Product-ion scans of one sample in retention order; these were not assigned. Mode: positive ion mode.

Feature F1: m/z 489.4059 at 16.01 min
peak_mz;int
471.3125;1.000
431.4526;0.848
472.3513;0.487
480.8063;0.342
447.3893;0.276
377.1291;0.214
317.1853;0.201
429.3817;0.172
454.3385;0.156
328.3363;0.154
453.3775;0.128
327.3585;0.109
483.9982;0.097
340.9127;0.084
401.2613;0.081
359.3534;0.080
445.3358;0.071
335.1814;0.070

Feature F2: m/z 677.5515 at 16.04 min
peak_mz;int
184.0739;1.000
185.0776;0.277
186.0784;0.133

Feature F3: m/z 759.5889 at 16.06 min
peak_mz;int
184.0739;1.000
281.0519;0.123
185.0785;0.088
123.0427;0.085
195.0981;0.078
416.0318;0.078
149.0437;0.076
299.0628;0.075
323.1909;0.068
341.0165;0.068
443.4908;0.063
325.1494;0.060
155.0729;0.059
294.7885;0.056
373.4443;0.056
410.1146;0.052
179.2068;0.052
108.0637;0.049

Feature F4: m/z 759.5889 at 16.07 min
peak_mz;int
629.3121;1.000
741.8699;0.993
699.3379;0.836
635.5397;0.604
742.7389;0.582
504.1190;0.548
281.0802;0.536
701.5029;0.496
700.4881;0.449
184.0874;0.403
671.5583;0.378
503.2739;0.361
430.1393;0.344
429.1479;0.317
282.1703;0.316
618.5978;0.307
645.4172;0.287
729.3680;0.267

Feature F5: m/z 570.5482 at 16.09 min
peak_mz;int
272.3022;1.000
225.2270;0.505
254.3136;0.199
328.3931;0.162
496.5687;0.156
553.4367;0.092
271.3281;0.091
135.1139;0.082
149.1266;0.066
137.1653;0.051
123.1242;0.048
514.7189;0.043
552.4608;0.037
121.0908;0.033
153.1385;0.031
125.1544;0.028

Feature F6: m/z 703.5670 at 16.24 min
peak_mz;int
184.0353;1.000
184.9643;0.203
684.5799;0.119
685.5853;0.053
186.0144;0.037

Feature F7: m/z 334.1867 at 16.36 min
peak_mz;int
317.1841;1.000
215.2489;0.473
316.2620;0.423
171.1487;0.310
101.0853;0.176
299.2580;0.144
111.0872;0.138
115.1223;0.131
204.1364;0.126
169.0880;0.124
113.0565;0.120
141.1245;0.116
99.0875;0.111
157.2020;0.105
109.1308;0.102
155.1893;0.102
149.1303;0.084
257.1648;0.081

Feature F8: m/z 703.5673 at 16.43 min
peak_mz;int
184.0999;1.000
185.0673;0.260
685.6446;0.112
684.6707;0.089
186.0455;0.078
703.5592;0.049
671.5092;0.030
645.5971;0.024

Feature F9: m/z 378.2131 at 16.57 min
peak_mz;int
360.2808;1.000
361.2232;0.863
115.0770;0.454
99.1309;0.442
157.1280;0.439
248.1978;0.339
113.1456;0.283
343.2529;0.264
359.3832;0.262
141.1884;0.256
111.1044;0.243
318.2537;0.229
342.3444;0.162
290.3018;0.158
195.2420;0.145
137.1470;0.130
109.0890;0.124
95.1301;0.123

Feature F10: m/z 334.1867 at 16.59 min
peak_mz;int
317.1757;1.000
316.2332;0.627
171.1088;0.266
115.1427;0.223
215.1607;0.223
101.0552;0.206
169.0507;0.198
113.0885;0.193
274.1556;0.167
299.3160;0.164
97.0879;0.158
109.1068;0.149
155.1318;0.128
157.1931;0.108
111.1226;0.096
306.0862;0.082
204.2368;0.082
259.0926;0.077

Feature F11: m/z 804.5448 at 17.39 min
peak_mz;int
620.4755;1.000
146.9824;0.356
621.4785;0.350
744.4681;0.338
184.0741;0.166
619.4724;0.162
745.4725;0.149
598.4938;0.133
804.5455;0.064
599.4967;0.051
313.2750;0.030
743.4631;0.027
314.2783;0.027
488.2269;0.024
147.9857;0.023
597.4905;0.021

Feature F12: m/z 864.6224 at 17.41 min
peak_mz;int
184.0737;1.000
779.5445;0.281
720.4678;0.231
752.3154;0.184
808.3788;0.167
804.5277;0.166
524.3149;0.147
596.4744;0.132
133.0864;0.084
478.3321;0.070
745.4667;0.064
390.1514;0.063
526.3256;0.062
525.3167;0.059
146.9822;0.050
343.1917;0.048
805.4872;0.046
597.4792;0.046

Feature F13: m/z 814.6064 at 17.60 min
peak_mz;int
184.0738;1.000
502.3312;0.412
629.5466;0.200
814.6012;0.124
503.3352;0.122
504.3423;0.095
673.5258;0.074
524.3159;0.073
342.3093;0.063
341.3047;0.055
203.1807;0.047
95.0861;0.042
124.9996;0.041
599.4955;0.037
93.0698;0.037
343.3120;0.036
105.0699;0.033
109.1013;0.033

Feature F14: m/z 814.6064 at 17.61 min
peak_mz;int
629.5975;1.000
756.6028;0.474
673.5348;0.359
544.3470;0.267
628.6191;0.179
627.5811;0.117
782.7612;0.101
502.3893;0.100
755.5452;0.073
754.5982;0.055
674.4821;0.050
503.4583;0.039
504.4429;0.035
779.6314;0.031
797.5909;0.027
184.0809;0.027
796.6505;0.026

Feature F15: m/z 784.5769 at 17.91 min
peak_mz;int
184.0675;1.000
724.5494;0.189
185.0617;0.184
725.5410;0.135
186.0222;0.025
723.6003;0.021

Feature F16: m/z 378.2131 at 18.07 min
peak_mz;int
360.3280;1.000
361.2126;0.680
99.0448;0.436
157.1370;0.319
318.2537;0.297
97.1196;0.281
115.1265;0.227
123.0742;0.214
113.1096;0.211
141.0466;0.195
359.3744;0.194
111.0894;0.177
101.0698;0.170
248.1614;0.160
343.1885;0.157
195.1472;0.112
142.0862;0.092
332.4019;0.090

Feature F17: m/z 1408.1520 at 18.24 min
peak_mz;int
704.6268;1.000
703.7286;0.881
887.7303;0.789
886.7847;0.583
888.6713;0.190
705.5898;0.183
718.6589;0.042
717.6658;0.035
686.6365;0.028
685.6512;0.026

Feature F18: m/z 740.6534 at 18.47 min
peak_mz;int
184.0311;1.000
185.0572;0.217
722.7336;0.128
710.7988;0.125
186.0484;0.064
721.7394;0.055
599.6614;0.036
681.6548;0.024

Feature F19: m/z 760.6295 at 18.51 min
peak_mz;int
577.5649;1.000
701.5581;0.482
184.0740;0.211
146.9824;0.098
185.0777;0.049
760.6320;0.038
537.5723;0.026
555.5831;0.023

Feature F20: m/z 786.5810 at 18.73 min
peak_mz;int
184.0739;1.000
185.0774;0.383
186.0782;0.339
645.4872;0.077
187.0816;0.064
125.0000;0.043
164.0088;0.024
623.5073;0.023

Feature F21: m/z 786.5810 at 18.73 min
peak_mz;int
184.0787;1.000
185.0724;0.426
743.5507;0.382
186.0534;0.344
645.5497;0.333
187.0456;0.064
663.6403;0.027

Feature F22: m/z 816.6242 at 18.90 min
peak_mz;int
758.6387;1.000
675.6206;0.196
631.6942;0.122
184.0882;0.032
759.2882;0.032
674.8577;0.030
503.5265;0.029
502.4362;0.024
526.3781;0.023
552.5109;0.021

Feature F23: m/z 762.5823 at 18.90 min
peak_mz;int
184.0738;1.000
186.0781;0.419
185.0774;0.418
187.0816;0.095
125.0000;0.035

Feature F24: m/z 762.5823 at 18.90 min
peak_mz;int
184.0639;1.000
185.0466;0.442
186.0768;0.433
187.1320;0.084
188.0519;0.022

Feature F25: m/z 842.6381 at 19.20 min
peak_mz;int
659.5027;1.000
146.9822;0.391
184.0740;0.369
637.5197;0.177
783.4993;0.100
513.2286;0.037
392.7448;0.027
300.0988;0.026
656.5397;0.026
101.9266;0.025
613.5814;0.025
530.2401;0.025
763.7170;0.024
127.1034;0.023
94.0329;0.022
180.9098;0.022
180.8985;0.020

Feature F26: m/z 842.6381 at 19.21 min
peak_mz;int
783.6224;1.000
784.7092;0.256
659.6006;0.110

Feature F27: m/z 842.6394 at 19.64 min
peak_mz;int
783.5593;1.000
784.6812;0.465
184.0406;0.223
782.6074;0.160
544.3567;0.086
657.7972;0.067
810.6475;0.043
550.4748;0.043
790.6888;0.028
462.3538;0.026
767.6837;0.026
713.9706;0.022
659.5943;0.021

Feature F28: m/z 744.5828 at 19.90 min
peak_mz;int
184.0664;1.000
185.0378;0.195
503.3701;0.068
502.3412;0.034
186.0546;0.029

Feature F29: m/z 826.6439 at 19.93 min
peak_mz;int
767.4463;1.000
768.5947;0.961
464.4723;0.288
796.9721;0.213
685.8605;0.189
808.1634;0.183
184.0462;0.155
643.5191;0.154
809.7090;0.153
641.9080;0.121
808.8101;0.109
739.4046;0.102
675.0008;0.089
774.0439;0.089
811.8032;0.080
725.8206;0.080
586.1407;0.078
525.5449;0.077

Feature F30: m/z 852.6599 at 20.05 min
peak_mz;int
794.7222;1.000
793.6669;0.929
792.7189;0.444
490.5010;0.236
834.7743;0.168
669.7347;0.161
579.7900;0.161
464.4312;0.130
806.6605;0.127
735.7830;0.118
809.3425;0.109
817.7986;0.104
835.6297;0.102
791.7341;0.102
795.8369;0.086
832.7542;0.085
478.5517;0.085
816.8183;0.079

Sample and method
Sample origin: Homo sapiens
Instrument: LTQ Velos ETD
Study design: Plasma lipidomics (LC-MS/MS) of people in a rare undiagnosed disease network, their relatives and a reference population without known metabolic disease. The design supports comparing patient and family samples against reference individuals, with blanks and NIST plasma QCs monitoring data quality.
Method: LC-MS/MS lipidomics positive mode
Clinical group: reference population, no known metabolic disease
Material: blood plasma
Dataset: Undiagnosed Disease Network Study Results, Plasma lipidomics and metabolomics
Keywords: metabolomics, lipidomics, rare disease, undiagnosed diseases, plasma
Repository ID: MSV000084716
